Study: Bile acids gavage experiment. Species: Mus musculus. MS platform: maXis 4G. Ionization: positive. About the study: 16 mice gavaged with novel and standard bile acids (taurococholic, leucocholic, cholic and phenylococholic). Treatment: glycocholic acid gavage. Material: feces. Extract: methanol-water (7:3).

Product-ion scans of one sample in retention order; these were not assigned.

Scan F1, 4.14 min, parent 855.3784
177.0555 16
245.0791 13
315.1344 33
323.0874 30
422.1614 25
439.1849 56
440.1825 12
479.1750 19
480.1758 12
575.2379 12
603.2293 100
604.2261 36
605.2256 13
855.3887 12

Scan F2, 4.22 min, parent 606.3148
206.1166 100
207.1195 13
234.1129 5
236.1254 4
277.1895 65
278.1939 12
293.1841 4
424.2574 4
440.2538 55
441.2471 20
442.2660 8
458.2626 41
459.2636 15
606.3152 11

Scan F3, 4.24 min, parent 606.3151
107.0479 5
206.1170 100
207.1230 6
236.1277 13
277.1902 75
278.1942 11
293.1861 9
357.0957 6
440.2528 52
441.2474 21
442.2596 8
458.2642 39
459.2666 12
606.3152 10

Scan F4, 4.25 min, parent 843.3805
178.0869 6
235.1194 6
244.1257 6
253.1530 100
254.1552 9
339.0887 7
399.1203 6
427.1826 9
451.1808 7
463.1793 12
464.2030 7
591.2320 67
592.2311 17
843.3829 20

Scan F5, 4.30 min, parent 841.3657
236.1259 23
253.1540 54
279.1380 19
298.1083 14
337.0719 15
408.1427 19
425.1695 53
433.1670 29
439.1828 15
463.1706 12
589.2142 100
590.2197 34
603.2255 19
841.3638 46

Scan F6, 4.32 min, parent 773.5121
177.0568 8
200.0899 5
201.1200 6
203.1047 5
226.1174 9
263.1397 9
265.1532 8
411.2348 5
456.2792 6
463.1803 100
464.1861 42
465.1879 10
656.4138 6
773.5106 31

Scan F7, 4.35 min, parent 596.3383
227.1173 34
322.1891 37
340.1991 12
343.1561 12
344.1638 28
345.1767 100
346.1809 34
350.1834 22
468.2417 42
469.2498 24
470.2648 29
471.2709 16
593.3383 36
594.3354 20

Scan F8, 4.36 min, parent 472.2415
108.0443 3
110.0698 2
116.0719 2
120.0800 3
124.0762 3
137.0574 2
168.0642 8
180.1011 100
181.1047 14
182.1188 3
303.1675 7
347.1573 11
348.1606 3

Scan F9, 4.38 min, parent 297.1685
110.0593 17
124.0735 28
125.0840 28
126.0928 21
136.0735 19
164.0697 32
180.1003 22
211.1234 28
212.1271 14
225.1357 22
271.1420 25
283.1440 28
285.1575 100
286.1562 13

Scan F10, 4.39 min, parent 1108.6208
591.3158 42
592.3251 14
593.3300 100
594.3359 35
595.3350 7
1106.4380 2

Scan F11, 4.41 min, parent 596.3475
343.1635 41
344.1701 100
345.1757 54
346.1787 8
468.2465 16
469.2525 20
470.2625 44
471.2663 12
593.3309 19
594.3333 17
596.3493 10

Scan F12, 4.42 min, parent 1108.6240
116.0696 7
179.0691 8
257.1071 7
467.3118 7
481.2829 9
530.3105 8
590.3181 7
591.3134 56
592.3172 21
593.2526 7
593.3301 100
594.3304 26
595.3422 25
843.3161 8

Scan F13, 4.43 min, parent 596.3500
166.0861 4
180.1008 4
343.1634 38
344.1698 100
345.1752 81
346.1823 13
468.2458 12
469.2500 15
470.2625 90
471.2661 29
472.2667 7
593.3308 14
594.3365 10
596.3521 15

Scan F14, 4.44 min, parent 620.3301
206.1164 35
250.1080 21
277.1919 44
297.1757 25
341.1730 18
393.9689 35
454.2699 20
455.2697 18
455.9831 19
466.2321 22
472.2804 24
477.9949 24
540.0032 100
558.0129 26

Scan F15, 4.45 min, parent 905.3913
177.0506 12
207.0573 6
227.1840 6
239.0474 5
245.0497 5
255.2082 5
279.1152 9
293.1504 6
293.2101 9
303.1765 5
477.1191 6
593.3403 7
903.3564 7
905.3937 100

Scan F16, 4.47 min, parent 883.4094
250.1391 8
315.1328 11
323.0905 68
421.1761 9
422.1636 15
439.1826 44
440.1876 17
493.1950 14
589.2512 22
590.2525 13
615.2340 11
616.2261 8
617.2477 100
618.2490 42

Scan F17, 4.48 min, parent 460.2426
86.0984 13
102.0587 17
103.0590 8
116.0723 31
120.0809 100
121.0885 15
157.1033 8
170.1163 43
175.0976 7
197.1322 6
204.1378 6
207.1432 8
228.0423 25
387.0887 9

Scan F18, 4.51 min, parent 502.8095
116.0696 15
161.0602 14
175.1270 10
187.1438 100
211.1137 11
215.1389 38
229.1511 9
245.1630 14
261.1564 10
273.1608 13
297.1490 8
500.2421 9
500.2925 9
501.2786 10

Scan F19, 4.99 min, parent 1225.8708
355.2605 10
356.2649 3
373.2715 41
374.2744 12
391.2802 35
392.2848 9
409.2908 15
410.2936 5
817.5803 100
818.5837 57
819.5870 17
820.5959 2

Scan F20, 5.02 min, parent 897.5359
177.0499 7
229.1501 9
262.1484 7
355.2607 67
356.2623 13
359.2551 14
371.2605 17
373.2717 100
374.2768 23
375.2187 7
392.2871 7
488.3087 9
490.3039 8
512.2703 17

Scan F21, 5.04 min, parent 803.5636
323.2370 4
341.2459 100
342.2480 20
343.2511 6
355.2622 11
359.2546 50
360.2625 17
361.2808 4
373.2698 9
374.2781 5
377.2663 7
379.2929 6
412.2992 4
512.2792 4

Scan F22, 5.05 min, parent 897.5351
287.1721 4
337.2520 8
355.2588 54
356.2623 20
357.2728 4
361.2814 12
371.2493 5
373.2717 100
374.2737 17
375.2166 4
379.2904 40
380.2946 9
391.2834 12
392.2858 6

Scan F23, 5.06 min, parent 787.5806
177.0533 4
279.2302 2
344.2595 5
361.2832 44
362.2845 11
363.2916 2
379.2930 100
380.2948 30
381.2978 3

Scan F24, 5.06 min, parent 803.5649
177.0544 11
213.1497 9
295.2214 17
323.2380 13
341.2444 100
342.2529 36
355.2463 23
356.2592 20
359.2577 37
360.2585 24
361.2811 42
373.2736 34
379.2946 55
397.2609 11

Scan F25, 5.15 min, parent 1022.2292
355.2621 8
356.2667 3
373.2714 44
374.2723 9
391.2817 100
392.2843 27
393.2886 3
817.5786 50
818.5833 26
819.5925 6

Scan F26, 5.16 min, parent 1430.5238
355.2623 2
373.2657 7
374.2759 2
391.2824 15
392.2831 4
817.5808 100
818.5813 56
819.5829 19
820.5967 5

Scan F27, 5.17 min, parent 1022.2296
355.2609 7
373.2713 60
374.2719 12
375.2793 2
391.2814 100
392.2833 29
393.2820 4
817.5799 47
818.5844 29
819.5895 7
820.5930 3

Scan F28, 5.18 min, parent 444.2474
94.0670 7
96.0829 6
121.1028 7
122.0592 16
138.0920 100
139.0937 10
140.1049 15
144.0815 6
207.1464 22
208.1484 7
216.1025 8
223.1796 8
228.0492 9
251.1729 35

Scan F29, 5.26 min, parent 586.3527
120.0779 9
155.0954 5
199.1463 6
216.0973 16
245.1532 14
293.1507 6
310.2780 5
329.1911 8
355.2595 100
356.2595 17
357.2638 9
373.2742 7
472.3188 7
583.3245 7

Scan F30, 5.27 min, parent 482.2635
86.0947 11
120.0790 14
130.0649 11
132.0803 10
148.1143 10
158.0946 41
169.1340 14
176.1072 100
177.1076 20
188.1401 58
189.1463 13
245.1609 17
289.1882 48
290.1906 13
